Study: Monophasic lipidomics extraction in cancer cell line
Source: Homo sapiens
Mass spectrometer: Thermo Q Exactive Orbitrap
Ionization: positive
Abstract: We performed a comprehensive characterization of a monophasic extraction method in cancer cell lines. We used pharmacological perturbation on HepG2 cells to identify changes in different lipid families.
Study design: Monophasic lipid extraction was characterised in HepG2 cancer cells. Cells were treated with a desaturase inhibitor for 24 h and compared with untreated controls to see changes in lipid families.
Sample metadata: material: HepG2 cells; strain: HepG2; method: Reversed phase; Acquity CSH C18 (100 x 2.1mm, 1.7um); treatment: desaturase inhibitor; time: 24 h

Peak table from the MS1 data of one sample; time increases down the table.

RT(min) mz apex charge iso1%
9.84 904.4833 2.3e5 1 38
9.84 1169.9866 2.0e5 1 75
9.86 920.7035 2.2e6 1 54
9.86 788.5401 9.6e5 1 53
9.86 942.6863 8.5e5 1 51
9.86 788.5572 7.1e5 1 43
9.86 622.5403 6.9e5 1 46
9.86 269.0997 6.5e5 - -
9.86 1078.4471 5.2e5 1 39
9.86 868.6055 5.1e5 1 56
9.86 809.6490 4.6e5 1 48
9.86 901.6747 2.1e5 - -
9.86 846.6728 1.9e5 - -
9.88 605.5505 2.3e6 1 45
9.88 782.6512 2.1e6 1 34
9.88 833.6750 1.5e6 1 52
9.88 784.5274 1.2e6 1 41
9.88 852.6475 9.0e5 1 64
9.88 847.6902 7.3e5 1 52
9.88 980.4693 6.4e5 1 44
9.88 605.5253 4.7e5 - -
9.88 606.5275 3.0e5 - -
9.88 624.2356 2.8e5 1 59
9.88 789.1952 2.1e5 - -
9.88 861.7033 2.0e5 - -
9.88 859.6857 2.0e5 - -
9.90 686.5725 3.6e6 1 46
9.90 738.6248 3.4e6 1 48
9.90 826.6310 2.7e6 1 56
9.90 601.5195 1.1e6 1 39
9.90 843.7394 8.1e5 1 46
9.90 662.5717 6.1e5 - -
9.90 576.5718 5.1e5 1 38
9.90 783.6335 4.7e5 1 53
9.90 703.5755 3.1e5 1 32
9.90 881.6124 2.4e5 1 58
9.90 882.4913 2.3e5 - -
9.92 784.5859 2.4e6 1 46
9.92 660.5565 1.7e6 1 41
9.92 648.5571 6.8e5 1 46
